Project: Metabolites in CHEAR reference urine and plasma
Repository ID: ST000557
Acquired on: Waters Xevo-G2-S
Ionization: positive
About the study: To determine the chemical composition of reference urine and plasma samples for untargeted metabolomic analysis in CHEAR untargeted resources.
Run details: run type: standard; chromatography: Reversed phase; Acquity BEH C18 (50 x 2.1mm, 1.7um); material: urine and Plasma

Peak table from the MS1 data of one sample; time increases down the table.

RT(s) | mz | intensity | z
241 | 162.906 | 6.0e2 | -
241 | 138.998 | 4.9e2 | -
241 | 537.539 | 4.7e2 | -
241 | 125.985 | 3.8e2 | -
241 | 273.169 | 3.7e2 | -
241 | 140.071 | 3.4e2 | -
241 | 388.238 | 2.2e2 | -
242 | 252.069 | 7.7e2 | -
242 | 193.935 | 5.6e2 | -
242 | 158.153 | 4.8e2 | -
242 | 170.100 | 4.4e2 | -
242 | 185.120 | 4.1e2 | -
242 | 92.037 | 3.4e2 | -
242 | 172.975 | 3.3e2 | -
242 | 399.258 | 2.8e2 | -
242 | 284.909 | 2.7e2 | -
242 | 185.006 | 2.5e2 | -
244 | 252.074 | 6.2e2 | -
244 | 365.137 | 4.8e2 | -
244 | 261.910 | 4.5e2 | -
244 | 174.960 | 4.2e2 | -
244 | 378.850 | 2.7e2 | -
244 | 213.108 | 2.6e2 | -
244 | 92.970 | 2.5e2 | -
244 | 610.617 | 2.2e2 | -
244 | 384.347 | 2.2e2 | -
244 | 196.003 | 2.0e2 | -
245 | 171.141 | 7.7e2 | -
245 | 230.144 | 6.8e2 | -
245 | 138.988 | 6.7e2 | -
245 | 393.204 | 5.8e2 | -
245 | 283.901 | 4.9e2 | -
245 | 174.095 | 4.9e2 | -
245 | 523.846 | 4.6e2 | -
245 | 135.992 | 4.2e2 | -
245 | 98.511 | 3.1e2 | -
245 | 313.227 | 2.6e2 | -
246 | 107.061 | 6.9e2 | -
246 | 224.138 | 6.9e2 | -
246 | 108.064 | 5.6e2 | -
246 | 113.964 | 4.8e2 | -
246 | 432.282 | 4.0e2 | -
246 | 556.300 | 3.9e2 | -
246 | 172.984 | 3.6e2 | -
246 | 372.881 | 2.0e2 | -
247 | 193.920 | 3.9e2 | -
247 | 170.089 | 3.6e2 | -
247 | 178.126 | 3.5e2 | -
247 | 173.084 | 3.4e2 | -
247 | 162.903 | 3.0e2 | -
247 | 280.915 | 2.8e2 | -
247 | 98.515 | 2.7e2 | -
247 | 138.495 | 2.5e2 | -
248 | 334.879 | 6.0e2 | -
248 | 242.875 | 3.3e2 | -
248 | 140.995 | 3.1e2 | -
248 | 332.336 | 3.0e2 | -
248 | 310.857 | 2.8e2 | -
248 | 284.904 | 2.6e2 | -
248 | 130.539 | 2.5e2 | -
248 | 284.210 | 1.7e2 | -
249 | 425.300 | 7.0e2 | -
249 | 523.866 | 5.0e2 | -
249 | 142.952 | 3.6e2 | -
249 | 123.081 | 3.4e2 | -
249 | 523.833 | 2.5e2 | -
249 | 232.951 | 2.4e2 | -
249 | 524.841 | 2.0e2 | -
249 | 587.562 | 1.7e2 | -
250 | 141.988 | 4.5e2 | -
250 | 140.011 | 4.2e2 | -
250 | 135.988 | 3.5e2 | -
250 | 527.850 | 2.4e2 | -
251 | 102.036 | 5.4e2 | -
251 | 406.333 | 5.2e2 | -
251 | 283.171 | 4.1e2 | -
251 | 142.963 | 3.4e2 | -
251 | 199.181 | 2.9e2 | -
252 | 158.002 | 6.7e2 | -
252 | 112.015 | 6.3e2 | -
252 | 523.857 | 6.0e2 | -
252 | 178.990 | 3.5e2 | -
252 | 195.126 | 3.3e2 | -
252 | 334.860 | 2.6e2 | -
252 | 392.801 | 1.7e2 | -
253 | 234.965 | 6.4e2 | -
253 | 125.988 | 4.4e2 | -
253 | 429.410 | 3.6e2 | -
253 | 215.125 | 3.0e2 | -
253 | 236.998 | 2.6e2 | -
253 | 230.898 | 2.5e2 | -
254 | 280.101 | 6.0e2 | -
254 | 283.870 | 3.8e2 | -
254 | 362.819 | 2.9e2 | -
254 | 147.985 | 2.9e2 | -
254 | 336.884 | 2.2e2 | -
255 | 313.875 | 5.5e2 | -
255 | 124.083 | 4.5e2 | -
255 | 556.257 | 4.2e2 | -
255 | 178.118 | 3.7e2 | -
255 | 185.002 | 2.9e2 | -
255 | 420.332 | 2.6e2 | -
255 | 565.553 | 2.1e2 | -
255 | 356.850 | 2.1e2 | -
256 | 349.181 | 5.4e2 | -
256 | 388.258 | 5.3e2 | -
256 | 201.992 | 5.1e2 | -
256 | 183.978 | 5.0e2 | -
256 | 185.112 | 4.6e2 | -
256 | 287.880 | 4.4e2 | -
256 | 172.978 | 4.4e2 | -
256 | 170.096 | 4.3e2 | -
256 | 208.101 | 3.5e2 | -
256 | 310.846 | 3.3e2 | -
256 | 335.868 | 2.2e2 | -
257 | 193.924 | 6.5e2 | -
257 | 122.549 | 5.8e2 | -
257 | 130.531 | 5.3e2 | -
257 | 432.274 | 4.1e2 | -
257 | 335.858 | 3.5e2 | -
257 | 476.297 | 3.0e2 | -
257 | 388.246 | 3.0e2 | -
257 | 178.996 | 2.6e2 | -
258 | 559.505 | 4.3e2 | -
258 | 133.992 | 4.2e2 | -
258 | 158.006 | 3.6e2 | -
258 | 206.046 | 3.4e2 | -
258 | 179.065 | 3.3e2 | -
258 | 140.989 | 3.2e2 | -
258 | 362.832 | 2.2e2 | -
258 | 504.748 | 2.0e2 | -
259 | 164.929 | 7.4e2 | -
259 | 141.984 | 7.0e2 | -
259 | 523.849 | 6.7e2 | -
259 | 305.169 | 4.8e2 | -
259 | 136.062 | 3.9e2 | -
259 | 102.030 | 3.9e2 | -
259 | 221.019 | 3.8e2 | -
259 | 406.321 | 3.8e2 | -
259 | 291.916 | 3.0e2 | -
259 | 336.870 | 2.7e2 | -
259 | 252.213 | 2.2e2 | -
259 | 167.076 | 2.1e2 | -
260 | 334.869 | 7.1e2 | -
260 | 280.092 | 7.0e2 | -
260 | 537.540 | 6.3e2 | -
260 | 149.080 | 4.5e2 | -
260 | 167.017 | 3.9e2 | -
260 | 384.793 | 3.6e2 | -
260 | 476.310 | 3.6e2 | -
260 | 448.355 | 3.3e2 | -
260 | 399.248 | 3.1e2 | -
260 | 235.957 | 2.2e2 | -
261 | 291.904 | 7.1e2 | -
261 | 100.112 | 4.1e2 | -
261 | 113.968 | 3.6e2 | -
262 | 108.071 | 5.0e2 | -
262 | 349.177 | 4.8e2 | -
262 | 112.018 | 4.3e2 | -
262 | 565.568 | 3.9e2 | -
262 | 524.851 | 3.8e2 | -
262 | 344.220 | 3.1e2 | -
262 | 275.953 | 2.4e2 | -
263 | 108.066 | 5.0e2 | -
263 | 195.122 | 5.0e2 | -
263 | 293.851 | 3.6e2 | -
263 | 195.985 | 3.6e2 | -
263 | 199.185 | 2.9e2 | -
263 | 437.232 | 2.8e2 | -
263 | 183.968 | 2.4e2 | -
263 | 253.953 | 2.3e2 | -
264 | 241.886 | 6.2e2 | -
264 | 124.080 | 3.3e2 | -
264 | 365.131 | 2.9e2 | -
264 | 406.341 | 2.9e2 | -
264 | 196.995 | 2.6e2 | -
264 | 138.498 | 2.5e2 | -
264 | 210.116 | 2.0e2 | -
265 | 264.841 | 4.0e2 | -
265 | 107.065 | 3.7e2 | -
265 | 132.529 | 3.2e2 | -
265 | 88.074 | 3.0e2 | -
265 | 283.171 | 3.0e2 | -
265 | 222.109 | 3.0e2 | -
265 | 136.058 | 2.8e2 | -
265 | 386.840 | 2.0e2 | -
265 | 370.812 | 1.8e2 | -
266 | 282.899 | 6.4e2 | -
266 | 89.505 | 5.0e2 | -
266 | 158.154 | 4.4e2 | -
266 | 173.076 | 4.3e2 | -
266 | 384.800 | 4.2e2 | -
266 | 222.114 | 4.2e2 | -
266 | 199.182 | 3.7e2 | -
266 | 224.006 | 3.6e2 | -
266 | 334.888 | 3.3e2 | -
267 | 537.549 | 5.1e2 | -
267 | 524.861 | 4.0e2 | -
267 | 128.146 | 2.9e2 | -
267 | 564.366 | 2.9e2 | -
